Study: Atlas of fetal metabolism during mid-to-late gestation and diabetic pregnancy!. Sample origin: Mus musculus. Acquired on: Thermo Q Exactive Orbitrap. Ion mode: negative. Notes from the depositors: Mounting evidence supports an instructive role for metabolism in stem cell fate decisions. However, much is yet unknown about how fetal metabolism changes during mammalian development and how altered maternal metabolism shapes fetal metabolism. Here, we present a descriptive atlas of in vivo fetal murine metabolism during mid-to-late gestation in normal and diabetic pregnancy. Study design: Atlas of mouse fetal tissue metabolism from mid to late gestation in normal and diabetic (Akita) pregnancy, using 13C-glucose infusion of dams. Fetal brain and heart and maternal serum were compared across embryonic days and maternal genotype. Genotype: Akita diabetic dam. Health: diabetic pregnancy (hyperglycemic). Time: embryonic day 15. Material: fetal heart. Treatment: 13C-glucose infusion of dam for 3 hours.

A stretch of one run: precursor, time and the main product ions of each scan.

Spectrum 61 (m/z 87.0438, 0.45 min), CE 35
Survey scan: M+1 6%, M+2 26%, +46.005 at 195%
50.9764 ... 31
51.0171 ... 36
51.0330 ... 35
51.0486 ... 40
52.0510 ... 37
55.9528 ... 32
57.0069 ... 31
57.9485 ... 34
58.9271 ... 32
60.0058 ... 35
62.0327 ... 36
62.9288 ... 37
63.8855 ... 36
68.9562 ... 38
74.0534 ... 33
77.0363 ... 49
81.0842 ... 42
81.9931 ... 43
82.9406 ... 46
85.0437 ... 35
87.0438 ... 1000

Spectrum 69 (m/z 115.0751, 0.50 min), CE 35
59.0127 ... 63
68.9944 ... 160
71.0124 ... 1000
71.0489 ... 115
86.8936 ... 67
115.0751 ... 668

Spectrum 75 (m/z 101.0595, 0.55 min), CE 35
57.0333 ... 729
59.0125 ... 1000
59.0239 ... 301
59.0490 ... 186

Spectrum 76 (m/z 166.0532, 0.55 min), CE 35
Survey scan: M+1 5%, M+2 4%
79.9559 ... 328
80.9637 ... 29
166.0531 ... 1000

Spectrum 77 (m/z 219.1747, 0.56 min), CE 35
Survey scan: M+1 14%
219.0856 ... 10
219.1386 ... 8
219.1747 ... 1000
219.2202 ... 5
219.2520 ... 7

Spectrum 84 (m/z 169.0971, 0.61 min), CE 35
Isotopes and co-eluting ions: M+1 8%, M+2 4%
71.0124 ... 64
81.9518 ... 23
125.0953 ... 37
169.0970 ... 1000

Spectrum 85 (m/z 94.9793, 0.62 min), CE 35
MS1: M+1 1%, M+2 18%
76.9686 ... 964
94.9792 ... 1000

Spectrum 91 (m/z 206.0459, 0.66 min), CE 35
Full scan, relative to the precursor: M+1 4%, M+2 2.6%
79.9557 ... 70
166.0531 ... 1000

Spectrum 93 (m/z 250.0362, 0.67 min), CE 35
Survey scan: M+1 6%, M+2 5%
166.0532 ... 1000

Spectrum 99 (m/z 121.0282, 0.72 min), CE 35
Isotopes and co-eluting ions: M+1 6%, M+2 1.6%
79.9558 ... 70
83.8799 ... 53
83.9234 ... 48
93.0330 ... 156
94.9914 ... 68
121.0282 ... 1000

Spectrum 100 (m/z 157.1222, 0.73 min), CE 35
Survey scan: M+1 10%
63.9549 ... 18
71.0024 ... 21
90.9700 ... 235
109.1028 ... 25
113.0593 ... 88
157.1223 ... 1000

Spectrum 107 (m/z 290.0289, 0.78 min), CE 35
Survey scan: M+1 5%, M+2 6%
56.9252 ... 70
69.3410 ... 81
76.1281 ... 71
94.7238 ... 80
101.6398 ... 86
156.2624 ... 82
166.0533 ... 1000
168.0505 ... 143
219.6304 ... 77

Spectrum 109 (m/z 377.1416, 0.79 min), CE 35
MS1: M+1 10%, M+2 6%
79.9560 ... 34
166.0532 ... 1000

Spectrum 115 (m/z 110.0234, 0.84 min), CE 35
50.0869 ... 522
53.1714 ... 473
61.0649 ... 536
77.7719 ... 479
91.2455 ... 1000

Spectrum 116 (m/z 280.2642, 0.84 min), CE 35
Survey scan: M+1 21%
58.0284 ... 1000
60.7798 ... 216
68.8521 ... 257
75.8418 ... 245
76.3012 ... 227
91.1541 ... 216
94.3219 ... 208
186.3011 ... 251
214.3060 ... 300
214.5009 ... 232
280.2635 ... 908

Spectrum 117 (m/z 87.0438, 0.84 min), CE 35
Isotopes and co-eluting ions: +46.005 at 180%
52.8180 ... 49
65.2448 ... 61
72.2441 ... 53
87.0438 ... 1000

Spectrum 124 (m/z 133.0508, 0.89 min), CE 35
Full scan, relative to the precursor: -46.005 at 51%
90.9700 ... 58
133.0508 ... 1000

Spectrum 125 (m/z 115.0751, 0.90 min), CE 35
59.0123 ... 49
68.9942 ... 97
71.0125 ... 1000
71.0489 ... 178
84.0421 ... 57
115.0753 ... 467

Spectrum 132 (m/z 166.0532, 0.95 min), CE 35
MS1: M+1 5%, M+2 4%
79.9559 ... 340
80.9637 ... 31
166.0532 ... 1000

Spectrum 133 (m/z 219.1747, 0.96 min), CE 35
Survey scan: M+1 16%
219.0830 ... 11
219.1147 ... 8
219.1315 ... 9
219.1747 ... 1000
219.2090 ... 15
219.2543 ... 11

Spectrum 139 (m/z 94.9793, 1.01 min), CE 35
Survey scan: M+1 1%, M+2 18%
76.9687 ... 1000
94.9792 ... 998

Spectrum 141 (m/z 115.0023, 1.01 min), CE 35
65.9844 ... 53
68.9943 ... 135
71.0125 ... 1000
71.0487 ... 122
75.9777 ... 67
115.0023 ... 98

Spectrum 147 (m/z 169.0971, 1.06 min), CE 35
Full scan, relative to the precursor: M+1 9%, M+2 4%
64.9434 ... 18
68.0124 ... 21
71.0124 ... 79
81.9514 ... 26
99.0610 ... 21
125.0958 ... 63
169.0970 ... 1000

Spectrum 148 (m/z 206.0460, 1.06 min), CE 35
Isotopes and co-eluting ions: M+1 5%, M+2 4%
79.9558 ... 78
166.0532 ... 1000

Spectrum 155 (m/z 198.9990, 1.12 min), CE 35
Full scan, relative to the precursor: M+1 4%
58.9925 ... 214
68.9944 ... 253
128.9956 ... 1000
146.9864 ... 144

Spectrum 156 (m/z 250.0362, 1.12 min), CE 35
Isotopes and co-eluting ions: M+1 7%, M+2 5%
166.0532 ... 1000

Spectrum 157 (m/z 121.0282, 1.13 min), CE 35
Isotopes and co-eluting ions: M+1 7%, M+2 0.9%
62.0094 ... 56
69.8896 ... 62
79.9558 ... 114
82.9371 ... 61
93.0330 ... 215
121.0283 ... 1000

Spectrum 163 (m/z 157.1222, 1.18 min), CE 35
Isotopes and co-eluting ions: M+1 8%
90.9699 ... 374
103.8702 ... 27
113.0594 ... 110
128.0261 ... 28
157.1222 ... 1000

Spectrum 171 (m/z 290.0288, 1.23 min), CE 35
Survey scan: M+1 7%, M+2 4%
50.0973 ... 62
56.2898 ... 55
67.6599 ... 80
76.4482 ... 62
79.5783 ... 71
91.2459 ... 145
134.0424 ... 69
166.0535 ... 1000
195.3470 ... 68
223.6006 ... 71
242.7021 ... 71

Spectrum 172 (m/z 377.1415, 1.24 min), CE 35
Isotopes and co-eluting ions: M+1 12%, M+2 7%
79.9560 ... 46
166.0532 ... 1000

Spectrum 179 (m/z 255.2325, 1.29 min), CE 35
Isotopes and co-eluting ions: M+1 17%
80.9559 ... 7
255.2324 ... 1000

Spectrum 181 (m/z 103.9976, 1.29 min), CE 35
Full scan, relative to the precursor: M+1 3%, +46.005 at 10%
54.9551 ... 35
60.0078 ... 1000
81.8127 ... 38
86.0416 ... 43
89.4519 ... 39

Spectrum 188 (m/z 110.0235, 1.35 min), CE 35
65.6139 ... 336
67.6402 ... 360
73.3661 ... 302
75.1622 ... 318
76.4068 ... 353
77.8703 ... 324
80.5202 ... 375
91.2427 ... 1000

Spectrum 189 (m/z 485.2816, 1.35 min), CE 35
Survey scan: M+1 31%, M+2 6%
53.9186 ... 10
53.9215 ... 49
469.2498 ... 7
485.2817 ... 1000

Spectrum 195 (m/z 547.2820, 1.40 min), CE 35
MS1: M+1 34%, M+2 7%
53.9215 ... 49
485.2817 ... 1000

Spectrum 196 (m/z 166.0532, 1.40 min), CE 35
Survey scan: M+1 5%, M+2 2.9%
79.9560 ... 341
80.9638 ... 28
150.0081 ... 37
166.0532 ... 1000

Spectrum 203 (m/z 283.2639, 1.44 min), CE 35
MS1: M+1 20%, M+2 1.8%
283.1382 ... 11
283.2123 ... 8
283.2636 ... 1000
283.3300 ... 7

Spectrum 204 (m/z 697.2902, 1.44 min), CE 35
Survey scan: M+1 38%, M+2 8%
60.9917 ... 1000
297.1254 ... 42

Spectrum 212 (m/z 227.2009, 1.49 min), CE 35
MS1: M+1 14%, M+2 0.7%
227.1124 ... 12
227.1645 ... 12
227.2010 ... 1000
227.2483 ... 9
227.2793 ... 7

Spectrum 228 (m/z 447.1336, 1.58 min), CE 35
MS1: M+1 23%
78.9576 ... 52
148.9997 ... 34
158.9241 ... 6
179.0099 ... 13
225.0068 ... 21
417.1239 ... 10
447.1332 ... 1000
